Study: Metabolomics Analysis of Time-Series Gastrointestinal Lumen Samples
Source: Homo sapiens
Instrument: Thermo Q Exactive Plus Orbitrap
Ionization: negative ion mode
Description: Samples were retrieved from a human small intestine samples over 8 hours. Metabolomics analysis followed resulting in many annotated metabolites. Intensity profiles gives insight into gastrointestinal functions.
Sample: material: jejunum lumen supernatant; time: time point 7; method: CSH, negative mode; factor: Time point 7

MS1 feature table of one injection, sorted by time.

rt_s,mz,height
25,131.0330,6.7e5
25,173.0800,6.1e5
25,283.0283,6.1e5
25,149.0436,5.9e5
25,189.0540,5.5e5
25,349.0487,5.3e5
25,195.0858,5.2e5
25,451.1014,5.2e5
25,244.0655,5.1e5
25,201.0389,5.0e5
25,400.0498,4.5e5
25,119.0331,4.4e5
25,135.0280,4.3e5
25,271.0449,4.2e5
25,269.0418,4.2e5
25,257.0651,3.9e5
25,345.0364,3.8e5
25,343.1227,3.8e5
25,239.0756,3.7e5
25,227.1384,3.7e5
25,125.0225,3.7e5
25,325.0915,3.6e5
25,277.0549,3.5e5
25,233.0650,3.4e5
25,299.1021,3.2e5
25,263.0755,3.1e5
25,595.1638,3.0e5
25,183.0050,2.9e5
25,323.0603,2.8e5
25,245.0649,2.7e5
25,169.0124,2.6e5
25,200.1274,2.2e5
25,207.0858,1.5e5
25,159.0281,1.2e5
25,251.0563,9.9e4
25,313.0548,9.3e4
25,185.0436,7.7e4
25,353.0706,6.4e5
25,229.0339,6.1e5
25,261.0600,6.0e5
25,271.1020,5.9e5
25,341.0859,5.6e5
25,307.0815,5.1e5
25,214.1431,4.7e5
25,242.0499,4.2e5
25,219.0129,4.0e5
25,319.0654,4.0e5
25,191.0179,3.8e5
25,208.9842,3.4e5
25,155.0331,3.2e5
25,116.0698,3.2e5
25,145.0124,3.0e5
25,243.0497,2.3e5
25,167.0331,2.2e5
25,151.0383,1.3e5
25,157.0851,6.8e5
25,223.0184,4.9e5
25,211.0231,4.4e5
25,205.0337,3.5e5
26,241.0104,4.6e5
26,233.0287,4.4e5
26,212.0545,3.6e5
26,156.9891,2.0e5
26,351.0708,1.3e5
26,203.0809,6.4e5
26,116.0746,4.6e5
26,130.9423,2.9e5
26,116.0771,2.1e5
26,212.0955,1.9e5
26,147.0434,1.7e5
26,215.0083,1.5e5
27,311.1120,6.0e5
27,209.0838,4.1e5
27,352.0841,3.8e5
27,487.3029,3.3e5
27,211.0959,2.9e5
27,267.1586,2.3e5
27,199.1324,2.2e5
27,435.2211,2.0e5
27,363.0701,2.0e5
27,429.2109,1.9e5
27,214.0630,1.1e5
27,433.2420,9.7e4
27,211.1320,8.6e4
27,391.1954,5.8e5
27,622.3202,4.7e5
27,445.2055,4.6e5
27,195.0682,4.3e5
27,913.6125,4.3e5
27,354.1175,3.9e5
27,760.3870,2.5e5
27,486.2796,2.3e5
27,241.1430,2.2e5
27,470.2860,2.1e5
27,201.1481,2.0e5
28,512.3027,6.8e5
28,484.2812,5.9e5
28,786.3671,5.9e5
28,580.2894,5.1e5
28,124.5744,4.0e5
